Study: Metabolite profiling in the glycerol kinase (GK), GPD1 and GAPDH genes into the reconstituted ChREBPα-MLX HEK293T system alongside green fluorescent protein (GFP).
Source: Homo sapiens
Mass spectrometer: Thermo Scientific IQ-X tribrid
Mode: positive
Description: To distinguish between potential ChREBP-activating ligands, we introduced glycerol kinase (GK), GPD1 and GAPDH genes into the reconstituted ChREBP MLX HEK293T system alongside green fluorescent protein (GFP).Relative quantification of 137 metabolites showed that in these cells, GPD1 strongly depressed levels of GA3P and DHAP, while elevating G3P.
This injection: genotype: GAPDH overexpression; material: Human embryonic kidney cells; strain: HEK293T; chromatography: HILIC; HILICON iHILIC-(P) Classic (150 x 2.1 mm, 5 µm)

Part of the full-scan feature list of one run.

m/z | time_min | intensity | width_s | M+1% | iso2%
308.122 | 2.86 | 4.0e4 | 12 | - | -
153.066 | 2.86 | 3.8e4 | 44 | - | -
256.118 | 2.86 | 3.7e4 | 14 | - | -
219.259 | 2.86 | 3.6e4 | 14 | - | -
242.175 | 2.86 | 3.4e4 | 20 | - | -
90.055 | 2.89 | 4.9e5 | 35 | 6 | -
447.215 | 2.89 | 3.2e5 | 11 | 32 | -
125.071 | 2.89 | 2.7e5 | 53 | - | -
176.038 | 2.89 | 2.4e5 | 41 | - | -
226.082 | 2.89 | 2.4e5 | 22 | - | -
250.094 | 2.89 | 2.3e5 | 11 | - | -
194.118 | 2.89 | 1.9e5 | 69 | - | -
324.092 | 2.89 | 1.6e5 | 26 | - | -
124.076 | 2.89 | 1.3e5 | 14 | - | -
243.117 | 2.89 | 8.0e4 | 28 | - | -
446.219 | 2.89 | 7.6e4 | 12 | - | -
140.082 | 2.89 | 7.5e4 | 18 | - | -
223.126 | 2.89 | 6.5e4 | 14 | - | -
193.109 | 2.89 | 5.8e4 | 8 | - | -
282.120 | 2.89 | 5.6e4 | 11 | - | -
223.108 | 2.89 | 5.5e4 | 14 | - | -
182.056 | 2.89 | 5.1e4 | 50 | - | -
323.096 | 2.89 | 5.0e4 | 20 | - | -
245.113 | 2.89 | 4.8e4 | 24 | - | -
280.097 | 2.89 | 3.9e4 | 133 | - | -
551.189 | 2.89 | 3.3e4 | 14 | - | -
263.096 | 2.91 | 2.0e5 | 12 | - | -
87.092 | 2.91 | 9.5e4 | 5 | - | -
123.055 | 2.96 | 2.8e5 | 6 | - | -
132.066 | 2.99 | 1.4e5 | 47 | - | -
149.082 | 2.99 | 4.6e4 | 9 | - | -
139.915 | 2.99 | 4.5e4 | 20 | - | -
218.067 | 2.99 | 3.8e4 | 9 | - | -
148.097 | 3.04 | 1.1e5 | 14 | - | -
143.082 | 3.04 | 4.3e4 | 61 | - | -
112.039 | 3.09 | 8.1e4 | 8 | - | -
246.115 | 3.09 | 6.1e4 | 58 | - | -
86.060 | 3.12 | 2.2e5 | 44 | - | -
258.170 | 3.12 | 1.4e5 | 21 | 15 | -
113.071 | 3.14 | 7.7e4 | 17 | - | -
208.133 | 3.14 | 5.8e4 | 14 | - | -
148.043 | 3.14 | 5.7e4 | 18 | - | -
216.123 | 3.14 | 5.5e4 | 14 | - | -
137.046 | 3.17 | 2.4e5 | 13 | 6 | -
321.060 | 3.17 | 4.0e4 | 13 | - | -
221.127 | 3.17 | 3.5e4 | 12 | - | -
74.060 | 3.24 | 8.3e4 | 30 | - | -
119.082 | 3.27 | 4.1e5 | 28 | - | -
101.071 | 3.27 | 3.4e5 | 36 | - | -
126.103 | 3.27 | 1.7e5 | 13 | - | -
112.087 | 3.27 | 1.6e5 | 80 | - | -
128.118 | 3.27 | 1.1e5 | 10 | - | -
87.092 | 3.27 | 9.4e4 | 18 | - | -
153.114 | 3.27 | 7.1e4 | 19 | - | -
142.098 | 3.27 | 4.3e4 | 25 | - | -
137.082 | 3.27 | 3.9e4 | 16 | - | -
99.092 | 3.27 | 3.5e4 | 13 | - | -
130.098 | 3.27 | 3.3e4 | 36 | - | -
118.123 | 3.29 | 6.1e5 | 6 | 7 | -
124.087 | 3.29 | 5.8e5 | 29 | - | -
212.102 | 3.29 | 4.4e4 | 30 | - | -
110.060 | 3.34 | 5.9e4 | 9 | - | -
286.104 | 3.34 | 3.4e4 | 12 | - | -
206.118 | 3.36 | 5.7e5 | 13 | 11 | -
272.186 | 3.36 | 2.5e5 | 21 | 14 | -
304.212 | 3.36 | 6.8e4 | 25 | - | -
154.061 | 3.36 | 5.6e4 | 13 | - | -
210.087 | 3.36 | 3.6e4 | 12 | - | -
220.105 | 3.41 | 3.9e5 | 60 | - | -
220.108 | 3.41 | 3.5e5 | 12 | - | -
151.062 | 3.41 | 1.9e5 | 13 | - | -
283.104 | 3.41 | 9.1e4 | 13 | - | -
296.030 | 3.41 | 4.3e4 | 32 | - | -
302.197 | 3.41 | 3.9e4 | 25 | - | -
124.087 | 3.44 | 5.7e5 | 9 | - | -
187.097 | 3.44 | 8.5e4 | 19 | - | -
220.098 | 3.44 | 7.0e4 | 13 | - | -
137.046 | 3.49 | 1.9e5 | 6 | - | -
246.194 | 3.49 | 5.6e4 | 21 | - | -
85.029 | 3.49 | 3.5e4 | 15 | - | -
258.074 | 3.51 | 5.7e5 | 32 | 10 | 8
220.128 | 3.51 | 4.5e5 | 18 | - | -
356.092 | 3.51 | 3.9e5 | 31 | - | -
230.085 | 3.51 | 2.7e5 | 10 | - | -
184.097 | 3.51 | 2.5e5 | 58 | - | -
102.128 | 3.51 | 2.4e5 | 38 | - | -
246.185 | 3.51 | 2.4e5 | 21 | 17 | -
485.171 | 3.51 | 2.1e5 | 26 | 21 | -
469.197 | 3.51 | 1.7e5 | 25 | - | -
220.134 | 3.51 | 1.7e5 | 32 | - | -
436.229 | 3.51 | 1.6e5 | 22 | - | -
280.056 | 3.51 | 6.3e4 | 32 | - | -
365.208 | 3.51 | 6.1e4 | 32 | - | -
117.074 | 3.51 | 5.6e4 | 85 | - | -
261.121 | 3.51 | 4.7e4 | 26 | - | -
273.060 | 3.51 | 4.4e4 | 9 | - | -
526.432 | 3.51 | 4.4e4 | 34 | - | -
129.102 | 3.51 | 4.3e4 | 20 | - | -
405.200 | 3.51 | 4.1e4 | 32 | - | -
338.133 | 3.51 | 3.6e4 | 34 | - | -
164.092 | 3.51 | 3.5e4 | 9 | - | -
193.134 | 3.51 | 3.5e4 | 25 | - | -
251.078 | 3.54 | 3.7e5 | 12 | 9 | -
224.128 | 3.54 | 1.5e5 | 15 | - | -
289.034 | 3.54 | 1.0e5 | 10 | - | -
98.024 | 3.54 | 4.3e4 | 22 | - | -
378.074 | 3.54 | 4.1e4 | 19 | - | -
305.117 | 3.54 | 4.0e4 | 35 | - | -
241.155 | 3.54 | 3.9e4 | 52 | - | -
150.113 | 3.56 | 2.9e5 | 10 | - | -
85.076 | 3.58 | 6.1e5 | 12 | 7 | -
340.118 | 3.58 | 2.2e5 | 22 | - | -
317.139 | 3.58 | 1.4e5 | 42 | - | -
237.124 | 3.58 | 1.0e5 | 53 | - | -
371.316 | 3.58 | 9.7e4 | 41 | - | -
484.175 | 3.58 | 7.3e4 | 19 | - | -
357.095 | 3.58 | 6.4e4 | 25 | - | -
570.458 | 3.58 | 4.9e4 | 43 | - | -
316.151 | 3.58 | 4.4e4 | 29 | - | -
185.100 | 3.58 | 4.2e4 | 12 | - | -
200.128 | 3.58 | 4.1e4 | 25 | - | -
437.232 | 3.58 | 4.1e4 | 23 | - | -
512.416 | 3.58 | 3.5e4 | 34 | - | -
90.055 | 3.61 | 5.9e5 | 20 | - | -
318.136 | 3.61 | 5.6e5 | 43 | 17 | -
172.097 | 3.61 | 3.1e5 | 9 | 8 | -
128.071 | 3.61 | 2.6e5 | 92 | 12 | -
221.116 | 3.61 | 2.5e5 | 57 | - | -
248.128 | 3.61 | 1.8e5 | 16 | 10 | -
146.980 | 3.61 | 1.6e5 | 68 | - | -
343.198 | 3.61 | 1.1e5 | 37 | - | -
352.106 | 3.61 | 9.2e4 | 13 | - | -
159.077 | 3.61 | 6.0e4 | 87 | - | -
171.085 | 3.61 | 5.8e4 | 20 | - | -
421.200 | 3.61 | 5.0e4 | 23 | - | -
339.122 | 3.61 | 4.7e4 | 23 | - | -
126.091 | 3.61 | 4.0e4 | 18 | - | -
369.214 | 3.61 | 3.9e4 | 18 | - | -
119.082 | 3.63 | 4.8e5 | 17 | - | -
144.982 | 3.63 | 4.8e5 | 62 | - | -
101.071 | 3.63 | 3.9e5 | 31 | - | -
86.060 | 3.63 | 3.8e5 | 19 | - | -
312.131 | 3.63 | 3.7e5 | 12 | 11 | -
243.104 | 3.63 | 3.6e5 | 32 | 10 | -
175.108 | 3.63 | 2.3e5 | 19 | - | -
158.154 | 3.63 | 1.9e5 | 167 | - | -
155.082 | 3.63 | 1.7e5 | 23 | - | -
194.154 | 3.63 | 1.3e5 | 97 | 19 | -
461.211 | 3.63 | 1.3e5 | 13 | 26 | -
165.114 | 3.63 | 1.3e5 | 150 | - | -
355.095 | 3.63 | 1.1e5 | 25 | - | -
217.119 | 3.63 | 9.6e4 | 29 | - | -
310.202 | 3.63 | 9.5e4 | 47 | - | -
400.245 | 3.63 | 8.8e4 | 28 | - | -
134.112 | 3.63 | 7.7e4 | 9 | - | -
102.091 | 3.63 | 7.2e4 | 23 | - | -
180.088 | 3.63 | 6.7e4 | 10 | - | -
264.144 | 3.63 | 6.6e4 | 28 | - | -
257.150 | 3.63 | 6.6e4 | 53 | - | -
191.092 | 3.63 | 6.6e4 | 20 | - | -
614.483 | 3.63 | 6.2e4 | 9 | - | -
470.200 | 3.63 | 5.6e4 | 18 | - | -
97.040 | 3.63 | 5.6e4 | 44 | - | -
361.214 | 3.63 | 5.4e4 | 7 | - | -
452.395 | 3.63 | 5.2e4 | 17 | - | -
141.114 | 3.63 | 5.1e4 | 10 | - | -
328.212 | 3.63 | 4.6e4 | 10 | - | -
228.233 | 3.63 | 4.5e4 | 28 | - | -
354.107 | 3.63 | 4.4e4 | 15 | - | -
350.327 | 3.63 | 4.3e4 | 15 | - | -
84.081 | 3.63 | 4.1e4 | 18 | - | -
225.196 | 3.63 | 4.0e4 | 31 | - | -
383.218 | 3.63 | 4.0e4 | 31 | - | -
112.076 | 3.63 | 4.0e4 | 29 | - | -
246.134 | 3.63 | 3.9e4 | 16 | - | -
115.050 | 3.63 | 3.8e4 | 43 | - | -
254.140 | 3.63 | 3.5e4 | 7 | - | -
109.076 | 3.63 | 3.5e4 | 56 | - | -
352.198 | 3.63 | 3.5e4 | 16 | - | -
306.181 | 3.63 | 3.4e4 | 31 | - | -
204.143 | 3.63 | 3.3e4 | 37 | - | -
86.096 | 3.68 | 3.0e5 | 13 | - | -
162.076 | 3.68 | 2.5e5 | 26 | - | -
232.135 | 3.68 | 2.1e5 | 10 | 11 | -
231.139 | 3.68 | 5.6e4 | 9 | - | -
116.107 | 3.68 | 3.4e4 | 15 | - | -
125.071 | 3.71 | 2.7e5 | 42 | - | -
377.146 | 3.71 | 2.2e5 | 15 | - | -
238.108 | 3.71 | 7.6e4 | 16 | - | -
266.139 | 3.71 | 7.5e4 | 16 | - | -
105.074 | 3.71 | 5.7e4 | 81 | - | -
76.039 | 3.71 | 5.2e4 | 65 | - | -
172.074 | 3.71 | 4.6e4 | 17 | - | -
192.087 | 3.71 | 3.8e4 | 22 | - | -
135.115 | 3.71 | 3.7e4 | 10 | - | -
313.176 | 3.71 | 3.6e4 | 58 | - | -
104.107 | 3.75 | 4.0e5 | 26 | 6 | -
257.113 | 3.75 | 2.1e5 | 10 | - | -
245.150 | 3.75 | 5.4e4 | 31 | - | -
421.174 | 3.75 | 3.4e4 | 25 | - | -
86.060 | 3.78 | 4.1e5 | 9 | - | -
99.055 | 3.78 | 2.7e5 | 20 | - | -
209.129 | 3.78 | 1.3e5 | 12 | 15 | -
219.080 | 3.78 | 1.3e5 | 16 | - | -
236.128 | 3.78 | 1.2e5 | 15 | 14 | -
121.966 | 3.78 | 6.4e4 | 71 | - | -
117.066 | 3.78 | 5.3e4 | 112 | - | -
290.117 | 3.78 | 4.6e4 | 13 | - | -
394.353 | 3.78 | 4.5e4 | 50 | - | -
195.062 | 3.78 | 4.3e4 | 19 | - | -
252.025 | 3.78 | 4.0e4 | 28 | - | -
378.150 | 3.78 | 3.8e4 | 15 | - | -
290.197 | 3.78 | 3.6e4 | 7 | - | -
100.039 | 3.80 | 3.5e4 | 25 | - | -
295.048 | 3.83 | 1.0e5 | 6 | - | -
223.027 | 3.83 | 8.2e4 | 17 | - | -
151.006 | 3.83 | 4.7e4 | 10 | - | -
282.965 | 3.83 | 3.5e4 | 9 | - | -
266.991 | 3.83 | 3.4e4 | 9 | - | -
187.058 | 3.85 | 4.3e5 | 12 | 5 | -
203.032 | 3.85 | 2.5e5 | 15 | - | -
515.210 | 3.85 | 5.8e4 | 6 | - | -
305.125 | 3.88 | 6.0e5 | 6 | - | -
156.066 | 3.88 | 5.9e5 | 6 | - | -
114.055 | 3.88 | 3.6e5 | 4 | - | -
147.065 | 3.88 | 2.7e5 | 16 | - | -
306.149 | 3.88 | 2.3e5 | 10 | - | -
103.039 | 3.88 | 2.0e5 | 16 | - | -
224.074 | 3.88 | 2.0e5 | 13 | - | -
119.070 | 3.88 | 1.9e5 | 17 | - | -
176.092 | 3.88 | 1.9e5 | 22 | - | -
158.081 | 3.88 | 1.9e5 | 23 | - | -
95.060 | 3.88 | 1.8e5 | 108 | - | -
323.107 | 3.88 | 1.6e5 | 9 | - | -
87.044 | 3.88 | 1.2e5 | 20 | - | -
205.119 | 3.88 | 8.8e4 | 6 | - | -
204.123 | 3.88 | 7.9e4 | 29 | - | -
212.032 | 3.88 | 7.8e4 | 4 | - | -
196.058 | 3.88 | 7.4e4 | 12 | - | -
193.064 | 3.88 | 6.2e4 | 4 | - | -
727.388 | 3.88 | 6.0e4 | 4 | - | -
232.184 | 3.88 | 6.0e4 | 7 | - | -
211.069 | 3.88 | 5.5e4 | 4 | - | -
227.043 | 3.88 | 4.3e4 | 7 | - | -
189.087 | 3.88 | 4.1e4 | 10 | - | -
173.038 | 3.88 | 3.9e4 | 10 | - | -
147.113 | 3.88 | 3.7e4 | 72 | - | -
284.161 | 3.88 | 3.4e4 | 6 | - | -
307.133 | 3.90 | 5.1e5 | 6 | - | -
454.187 | 3.90 | 4.1e5 | 6 | 19 | -
148.061 | 3.90 | 3.7e5 | 6 | - | -
142.063 | 3.90 | 3.3e5 | 6 | - | -
289.122 | 3.90 | 3.3e5 | 7 | 14 | -
196.097 | 3.90 | 3.1e5 | 6 | - | -
246.145 | 3.90 | 3.0e5 | 7 | - | -
174.076 | 3.90 | 2.8e5 | 7 | - | -
301.176 | 3.90 | 2.7e5 | 6 | - | -
290.135 | 3.90 | 2.4e5 | 9 | - | -
157.061 | 3.90 | 2.4e5 | 7 | - | -
180.077 | 3.90 | 2.3e5 | 9 | - | -
346.162 | 3.90 | 2.1e5 | 6 | - | -
272.161 | 3.90 | 2.1e5 | 6 | - | -
115.069 | 3.90 | 2.0e5 | 9 | - | -
208.064 | 3.90 | 1.6e5 | 4 | - | -
102.055 | 3.90 | 1.3e5 | 7 | - | -
199.085 | 3.90 | 1.2e5 | 4 | - | -
276.127 | 3.90 | 1.1e5 | 6 | - | -
373.209 | 3.90 | 1.1e5 | 6 | - | -
255.145 | 3.90 | 1.0e5 | 6 | - | -
328.151 | 3.90 | 9.1e4 | 7 | - | -
185.092 | 3.90 | 9.0e4 | 9 | - | -
384.118 | 3.90 | 8.1e4 | 6 | - | -
277.101 | 3.90 | 8.1e4 | 7 | - | -
253.119 | 3.90 | 6.8e4 | 9 | - | -
278.118 | 3.90 | 5.8e4 | 4 | - | -
303.167 | 3.90 | 5.5e4 | 7 | - | -
368.144 | 3.90 | 5.3e4 | 12 | - | -
232.187 | 3.90 | 5.1e4 | 16 | - | -
204.087 | 3.90 | 4.9e4 | 30 | - | -
158.118 | 3.92 | 4.1e5 | 12 | 12 | -
164.038 | 3.92 | 4.0e5 | 7 | - | -
160.043 | 3.92 | 3.9e5 | 6 | - | -
631.805 | 3.92 | 2.7e5 | 6 | - | -
85.029 | 3.92 | 1.5e5 | 15 | - | -
175.108 | 3.92 | 1.1e5 | 9 | - | -
310.129 | 3.92 | 1.1e5 | 6 | - | -
243.116 | 3.92 | 9.6e4 | 10 | - | -
601.335 | 3.92 | 5.5e4 | 10 | - | -
282.134 | 3.92 | 4.9e4 | 7 | - | -
408.369 | 3.92 | 4.0e4 | 17 | - | -
100.022 | 3.92 | 3.3e4 | 13 | - | -
371.168 | 3.95 | 5.3e5 | 6 | 12 | -
173.081 | 3.95 | 3.9e5 | 15 | 7 | -
233.153 | 3.95 | 3.9e5 | 15 | - | -
329.183 | 3.95 | 1.9e5 | 9 | - | -
422.214 | 3.95 | 1.8e5 | 12 | 18 | -
257.054 | 3.95 | 1.2e5 | 6 | - | -
219.098 | 3.95 | 1.2e5 | 7 | - | -
137.059 | 3.95 | 1.0e5 | 9 | - | -
248.094 | 3.95 | 1.0e5 | 5 | - | -
231.098 | 3.95 | 8.4e4 | 6 | - | -
207.998 | 3.95 | 8.2e4 | 5 | - | -
713.372 | 3.95 | 8.0e4 | 7 | 49 | -
130.050 | 3.95 | 7.6e4 | 7 | - | -
241.080 | 3.95 | 7.4e4 | 6 | - | -
111.055 | 3.95 | 7.0e4 | 113 | - | -
223.972 | 3.95 | 6.9e4 | 5 | - | -
106.050 | 3.95 | 5.7e4 | 6 | - | -
193.002 | 3.95 | 5.4e4 | 7 | - | -
233.090 | 3.95 | 5.2e4 | 15 | - | -
231.225 | 3.95 | 5.1e4 | 15 | - | -
273.091 | 3.95 | 4.8e4 | 7 | - | -
302.135 | 3.95 | 4.3e4 | 14 | - | -
468.391 | 3.95 | 3.8e4 | 9 | - | -
318.167 | 3.95 | 3.6e4 | 6 | - | -
115.063 | 3.97 | 4.3e5 | 11 | - | -
328.097 | 3.97 | 2.3e5 | 12 | 13 | -
90.091 | 3.97 | 1.9e5 | 55 | - | -
86.071 | 3.97 | 1.7e5 | 9 | - | -
201.087 | 3.97 | 1.5e5 | 6 | - | -
269.125 | 3.97 | 1.4e5 | 6 | - | -
248.150 | 3.97 | 7.9e4 | 29 | - | -
199.144 | 3.97 | 7.5e4 | 10 | - | -
72.081 | 3.97 | 7.1e4 | 20 | - | -
182.081 | 3.97 | 6.3e4 | 11 | - | -
366.096 | 3.97 | 5.3e4 | 12 | - | -
350.122 | 3.97 | 5.1e4 | 11 | - | -
244.119 | 3.97 | 3.5e4 | 37 | - | -
228.122 | 4.00 | 9.8e4 | 9 | - | -
152.022 | 4.03 | 1.7e5 | 9 | - | -
136.048 | 4.03 | 1.3e5 | 11 | - | -
114.074 | 4.03 | 6.4e4 | 8 | - | -
114.077 | 4.03 | 4.6e4 | 6 | - | -
162.022 | 4.05 | 5.7e5 | 9 | 7 | 4
114.069 | 4.05 | 4.9e5 | 11 | - | -
114.070 | 4.05 | 4.4e5 | 11 | - | -
114.071 | 4.05 | 2.8e5 | 8 | - | -
192.102 | 4.05 | 2.8e5 | 12 | 12 | -
114.073 | 4.05 | 1.8e5 | 6 | - | -
207.124 | 4.05 | 1.6e5 | 17 | 8 | -
115.087 | 4.05 | 1.6e5 | 17 | - | -
325.155 | 4.05 | 1.1e5 | 12 | - | -
311.128 | 4.05 | 6.7e4 | 8 | - | -
284.332 | 4.05 | 4.6e4 | 15 | - | -
264.126 | 4.05 | 4.0e4 | 11 | - | -
345.112 | 4.05 | 3.8e4 | 6 | - | -
279.132 | 4.08 | 8.2e4 | 6 | - | -
355.173 | 4.08 | 6.7e4 | 6 | - | -
219.080 | 4.08 | 4.7e4 | 14 | - | -
156.138 | 4.08 | 3.4e4 | 20 | - | -
176.128 | 4.08 | 3.3e4 | 12 | - | -
186.076 | 4.10 | 2.4e5 | 8 | 8 | -
274.165 | 4.10 | 1.8e5 | 12 | - | -
260.124 | 4.10 | 8.3e4 | 8 | - | -
242.114 | 4.10 | 7.4e4 | 14 | - | -
214.144 | 4.10 | 5.3e4 | 18 | - | -
250.129 | 4.10 | 5.0e4 | 9 | - | -
206.103 | 4.10 | 4.3e4 | 8 | - | -
140.071 | 4.10 | 4.1e4 | 9 | - | -
158.081 | 4.13 | 4.7e5 | 6 | 8 | -
126.066 | 4.13 | 2.3e5 | 9 | 6 | -
342.170 | 4.13 | 2.0e5 | 9 | 11 | -
239.129 | 4.13 | 5.5e4 | 15 | - | -
210.076 | 4.13 | 3.9e4 | 12 | - | -
157.097 | 4.13 | 3.4e4 | 18 | - | -
201.124 | 4.15 | 3.7e5 | 7 | 10 | -
975.384 | 4.15 | 1.6e5 | 9 | 39 | 26
195.113 | 4.15 | 7.2e4 | 18 | - | -
127.087 | 4.15 | 5.3e4 | 82 | - | -
239.080 | 4.15 | 3.7e4 | 7 | - | -
737.286 | 4.18 | 3.6e5 | 10 | 33 | 17
715.304 | 4.18 | 2.9e5 | 10 | 37 | 21
753.260 | 4.18 | 2.6e5 | 9 | 28 | 28
409.213 | 4.18 | 8.2e4 | 12 | - | -
953.403 | 4.18 | 7.9e4 | 9 | 36 | -
991.358 | 4.18 | 4.8e4 | 6 | - | -
234.134 | 4.18 | 3.6e4 | 10 | - | -
137.046 | 4.20 | 6.1e5 | 10 | 5 | 3
499.188 | 4.20 | 5.8e5 | 12 | 18 | -
239.095 | 4.20 | 3.4e5 | 12 | - | -
192.069 | 4.20 | 2.9e5 | 7 | - | -
450.195 | 4.20 | 2.5e5 | 13 | - | -
131.118 | 4.20 | 2.4e5 | 16 | 8 | -
162.113 | 4.20 | 1.5e5 | 9 | - | -
226.180 | 4.20 | 1.3e5 | 18 | 15 | -
239.088 | 4.20 | 1.1e5 | 16 | - | -
129.102 | 4.20 | 8.5e4 | 16 | - | -
227.114 | 4.20 | 8.3e4 | 9 | - | -
297.160 | 4.20 | 7.9e4 | 10 | - | -
475.190 | 4.20 | 7.2e4 | 10 | - | -
157.134 | 4.20 | 6.9e4 | 16 | - | -
404.172 | 4.20 | 6.5e4 | 9 | - | -
275.047 | 4.20 | 6.4e4 | 10 | - | -
235.075 | 4.20 | 6.2e4 | 12 | - | -
170.093 | 4.20 | 6.0e4 | 9 | - | -
119.090 | 4.20 | 5.6e4 | 131 | - | -
259.073 | 4.20 | 5.0e4 | 9 | - | -
161.092 | 4.20 | 4.6e4 | 15 | - | -
167.070 | 4.20 | 4.0e4 | 9 | - | -
291.049 | 4.20 | 3.8e4 | 13 | - | -
